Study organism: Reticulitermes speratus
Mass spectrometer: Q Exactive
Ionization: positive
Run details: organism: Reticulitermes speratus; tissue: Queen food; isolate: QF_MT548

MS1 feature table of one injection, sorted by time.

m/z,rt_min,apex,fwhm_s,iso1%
304.2924,21.43,3.2e4,15,-
305.8990,21.43,2.8e4,28,-
318.9433,21.43,2.7e4,9,-
314.8502,21.43,2.7e4,30,-
304.2818,21.45,3.0e4,24,-
379.9178,21.45,2.3e4,56,-
334.3101,21.51,8.7e4,9,-
393.2197,21.51,7.1e4,12,26
463.1162,21.51,5.9e4,12,-
447.3264,21.51,4.5e4,11,-
452.2697,21.51,4.3e4,12,-
479.0899,21.51,2.9e4,12,-
304.1839,21.51,2.7e4,11,-
490.3321,21.55,1.2e5,11,25
522.1660,21.55,3.5e4,11,-
343.3568,21.55,3.4e4,9,-
378.9780,21.57,9.0e4,12,-
359.9469,21.57,5.7e4,11,-
327.9190,21.57,5.2e4,16,-
397.2159,21.57,4.2e4,6,-
349.9470,21.57,4.1e4,18,-
350.9465,21.57,3.4e4,15,-
245.0432,21.57,2.8e4,21,-
659.2718,21.57,2.8e4,63,-
279.2318,21.57,2.5e4,20,-
332.9108,21.57,2.5e4,31,-
334.9593,21.57,2.4e4,112,-
284.2950,21.64,1.3e5,23,23
355.8765,21.64,1.0e5,13,-
355.3210,21.64,2.8e4,10,-
360.9545,21.64,2.4e4,48,-
371.8504,21.67,3.4e4,14,-
568.4784,21.67,3.1e4,14,-
420.8039,21.71,2.6e4,32,-
304.1925,21.79,8.2e4,18,-
304.3094,21.79,5.9e4,12,-
305.2687,21.79,2.5e4,38,-
717.4591,21.82,9.0e4,8,42
246.1015,21.82,8.4e4,891,-
334.3102,21.82,3.2e4,10,-
304.3025,21.84,6.2e4,19,-
610.4683,21.84,4.4e4,10,51
439.3571,21.84,2.5e4,8,-
647.3925,21.87,6.6e4,12,33
631.4190,21.90,4.7e4,11,-
304.2971,21.95,3.8e4,11,-
382.4408,21.95,2.3e4,11,-
305.2325,21.97,3.3e4,26,-
305.2689,21.97,2.5e4,11,-
304.1829,22.00,2.9e4,6,-
703.5080,22.00,2.7e4,16,110
676.2984,22.00,2.4e4,30,-
347.9461,22.03,4.1e4,13,-
314.8504,22.03,2.5e4,9,-
681.4946,22.08,2.5e4,23,88
397.8142,22.08,2.3e4,19,-
359.9469,22.16,1.2e5,7,-
393.0655,22.16,9.8e4,10,-
373.9630,22.16,7.5e4,6,-
223.9885,22.16,5.8e4,6,-
304.1869,22.16,4.8e4,35,-
259.0705,22.16,3.8e4,20,-
233.0709,22.16,2.7e4,6,-
350.9823,22.19,9.8e4,5,-
392.9938,22.19,5.6e4,7,-
331.9155,22.19,2.3e4,13,-
327.3365,22.22,6.5e4,13,-
304.2944,22.22,3.6e4,20,-
659.4816,22.25,5.5e4,13,76
399.3620,22.25,5.1e4,13,-
480.4261,22.25,2.4e4,10,-
596.4527,22.28,1.3e5,10,33
601.4075,22.28,1.0e5,12,46
456.2897,22.28,5.8e4,10,-
378.2092,22.28,2.9e4,7,-
437.2586,22.28,2.8e4,9,-
304.1989,22.31,5.2e4,15,-
344.0343,22.31,2.6e4,79,-
305.2686,22.31,2.4e4,12,-
637.4684,22.36,5.8e4,16,76
431.2899,22.36,2.8e4,8,-
304.3080,22.39,6.8e4,57,24
298.3108,22.41,1.4e5,10,26
396.4563,22.41,4.2e4,8,-
305.0548,22.44,2.4e4,149,-
360.9545,22.49,3.7e4,11,-
243.0428,22.52,1.1e5,8,-
331.9737,22.52,1.1e5,9,-
398.8116,22.52,1.0e5,8,-
312.9429,22.52,9.5e4,8,-
330.9154,22.52,7.7e4,8,-
382.8384,22.52,7.3e4,8,-
224.0117,22.52,6.9e4,8,-
369.9285,22.52,6.8e4,12,-
339.9037,22.52,6.8e4,8,-
352.8158,22.52,6.1e4,11,-
358.9955,22.52,5.6e4,8,-
466.7994,22.52,5.6e4,9,-
332.9594,22.52,5.5e4,11,-
289.9897,22.52,5.2e4,14,-
